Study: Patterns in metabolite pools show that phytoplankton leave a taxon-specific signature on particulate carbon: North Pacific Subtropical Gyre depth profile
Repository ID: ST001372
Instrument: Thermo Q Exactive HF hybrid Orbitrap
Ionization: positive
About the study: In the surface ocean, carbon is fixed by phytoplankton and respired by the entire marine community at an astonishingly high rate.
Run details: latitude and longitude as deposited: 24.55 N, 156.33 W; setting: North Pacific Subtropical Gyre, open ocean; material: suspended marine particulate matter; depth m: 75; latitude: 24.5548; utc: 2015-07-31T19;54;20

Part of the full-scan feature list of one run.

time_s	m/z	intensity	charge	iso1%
463	136.062	1.6e6	1	4
463	99.045	8.8e5	-	-
463	129.055	8.0e5	-	-
463	113.060	6.6e5	-	-
463	109.029	6.6e5	-	-
463	110.061	6.1e5	-	-
463	141.047	5.2e5	1	13
464	188.062	1.7e6	2	18
464	196.048	5.2e5	2	15
468	136.062	8.8e5	-	-
475	255.159	5.6e5	1	14
475	167.013	2.0e6	1	5
475	182.136	1.2e6	1	9
476	127.039	2.0e6	-	-
476	226.180	2.8e6	1	13
476	244.191	1.9e6	1	14
481	149.024	2.2e6	1	8
481	177.055	8.2e5	1	9
481	223.097	5.3e5	1	12
487	136.062	1.3e6	1	5
487	127.039	1.3e6	-	-
506	127.039	5.8e5	-	-
506	228.196	8.9e5	1	13
511	172.170	9.5e6	1	11
513	127.039	1.7e6	-	-
513	136.062	1.2e6	1	5
513	209.190	5.1e5	1	12
514	139.018	2.5e6	-	-
514	111.021	6.0e5	-	-
514	199.170	5.9e5	1	12
516	311.186	7.3e5	1	18
518	127.039	3.1e6	-	-
518	111.044	6.2e5	-	-
524	127.039	1.8e6	-	-
527	127.039	1.1e6	-	-
537	314.185	9.9e5	1	25
537	127.039	5.4e5	-	-
539	127.039	5.5e6	1	7
539	111.044	1.8e6	-	-
542	274.274	9.8e5	1	15
